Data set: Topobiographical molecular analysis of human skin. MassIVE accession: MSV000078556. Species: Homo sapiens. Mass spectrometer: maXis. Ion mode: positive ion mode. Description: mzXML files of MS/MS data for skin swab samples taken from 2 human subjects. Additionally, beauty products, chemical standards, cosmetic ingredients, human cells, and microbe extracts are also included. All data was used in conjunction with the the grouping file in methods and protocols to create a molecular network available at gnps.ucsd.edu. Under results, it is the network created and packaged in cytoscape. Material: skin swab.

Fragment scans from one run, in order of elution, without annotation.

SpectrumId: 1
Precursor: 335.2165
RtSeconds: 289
MZ: [335.219,333.202,149.057,333.164,223.092,317.214,123.116,319.228,316.279,318.206,150.061,151.065,298.280,179.109,193.092,201.081,157.084,169.123,227.139,163.111,279.229,291.124,111.077,206.100,326.143,130.073,139.073,155.104]
abundance: [100,8,5,3,3,3,2,2,2,2,2,2,2,2,2,2,2,2,2,2,2,2,2,2,2,1,1,1]

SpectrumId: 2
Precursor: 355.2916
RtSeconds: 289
MZ: [355.294,115.085,159.073,337.283,341.244,319.271,338.269,116.090,163.074,209.148,251.196,337.244,353.230,339.178,133.094,339.289,105.028,111.104,127.077,301.218,95.088,292.260,115.104,139.115,297.207,301.255,198.135,339.237]
abundance: [100,59,58,49,29,18,18,15,13,12,12,12,12,11,11,11,10,10,9,9,9,9,9,9,9,9,8,8]

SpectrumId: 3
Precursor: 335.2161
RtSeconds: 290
MZ: [335.216,316.285,333.202,298.270,317.287,150.063,105.031,151.112,149.058,223.095,106.033,333.161,233.095,303.201,253.192,177.090,187.107,253.113,260.158,209.148,119.084,124.065,218.126,242.095,257.092,326.168,106.064,191.153]
abundance: [100,65,43,29,22,21,20,17,14,14,13,11,10,10,10,9,9,9,9,9,9,9,9,9,9,9,8,8]

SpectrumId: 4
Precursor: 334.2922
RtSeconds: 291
MZ: [334.294,149.058,316.282,317.284,298.272,105.032,150.062,281.256,223.091,332.313,299.265,319.213,109.100,317.201,318.284,271.155,280.258,319.188,149.132,171.101,149.012,190.080]
abundance: [100,84,48,20,17,11,10,7,6,5,5,5,5,4,4,4,4,4,4,4,4,4]

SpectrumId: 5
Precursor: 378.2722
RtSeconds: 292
MZ: [378.276,110.070,156.076,155.106,296.101,173.130,332.269,163.109,193.117,133.104,286.118,157.078,193.162,208.099,375.255,93.046,146.037,195.125,209.147,311.226,375.224,256.171,275.158,356.200,358.169,109.066,158.085,208.059]
abundance: [100,45,20,14,12,11,11,9,9,9,9,8,8,8,8,8,8,8,8,8,8,8,8,8,8,7,7,7]

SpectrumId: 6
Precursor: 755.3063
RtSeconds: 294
MZ: [755.310,253.165,119.083,169.097,395.182,129.070,211.151,159.116,117.071,379.717,154.081,133.063,167.082,143.085,358.268,195.116,505.037,207.114,243.128,541.770,441.752,456.221,751.400,342.224,387.665,544.328,195.077,459.217]
abundance: [100,9,7,7,7,7,7,7,7,7,6,6,6,6,6,5,5,5,5,5,5,5,5,5,5,5,5,5]

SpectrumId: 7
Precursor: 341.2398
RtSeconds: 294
MZ: [163.074,105.032,159.074,164.077,113.069,106.033,130.050,147.075,189.127,177.159,323.219,95.083,305.206,305.233,211.142,149.136,251.051,275.125,191.145,253.109,123.114,245.189,307.180,110.104,195.096,207.100,312.135,321.110]
abundance: [100,32,29,17,11,11,8,8,7,7,7,6,6,6,5,5,5,5,5,5,5,5,5,4,4,4,4,4]

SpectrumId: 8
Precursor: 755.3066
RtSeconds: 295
MZ: [755.309,195.118,105.070,575.248,107.084,254.154,515.228,210.161,125.056,181.103,183.110,447.241,157.099,253.154,193.096,193.129,257.127,418.734,438.320,752.404,600.667,691.609,635.266,165.069,177.090,199.093,215.112,271.167]
abundance: [100,15,9,8,8,7,7,7,7,7,7,7,6,6,6,6,6,6,6,6,5,5,5,5,5,5,5,5]

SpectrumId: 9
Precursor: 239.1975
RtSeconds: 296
MZ: [163.074,105.032,211.205,165.123,193.096,164.075,195.138,180.170,123.115,205.163,147.118,151.146,162.130,205.076,181.121,197.073,117.087,135.111,177.167,95.083,138.137,205.033,209.099,213.204,221.132,223.141,237.082,109.118]
abundance: [100,56,17,13,11,10,9,9,8,8,8,8,8,8,7,7,7,7,7,6,6,6,6,6,6,6,6,6]

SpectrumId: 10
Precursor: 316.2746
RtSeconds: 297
MZ: [149.059,298.273,280.265,105.032,299.276,150.063,123.113,171.104,279.225,281.260,157.087,281.199,139.072,177.088,136.109,301.217,181.118,314.204,183.134,253.135,268.263,123.082,143.109,167.104,108.082,193.121,244.076,254.245]
abundance: [100,32,28,26,26,14,12,9,9,9,8,8,7,7,7,7,6,6,6,6,6,6,5,5,5,5,5,5]

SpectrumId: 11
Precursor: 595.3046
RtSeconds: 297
MZ: [595.307,593.330,105.067,279.151,576.368,111.079,365.134,337.106,327.224,143.104,233.155,271.165,279.119,291.063,311.166,365.175,394.254,559.352,97.066,121.103,227.123,241.004,259.158,301.107,334.166,369.221,417.320,506.746]
abundance: [100,35,18,16,14,14,14,10,10,10,10,10,10,10,10,10,10,10,9,9,9,9,9,9,9,9,9,9]

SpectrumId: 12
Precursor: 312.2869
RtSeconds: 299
MZ: [149.059,294.277,105.033,275.205,279.195,295.278,151.108,277.204,163.106,279.119,99.082,251.234,310.213,111.084,193.165,274.120,113.104,121.062,155.096,157.089,215.054,290.131,199.132,209.067,216.175,276.263,285.110,297.135]
abundance: [100,28,28,16,11,11,11,10,8,8,8,8,8,7,7,7,7,7,7,7,7,7,7,7,7,7,7,7]
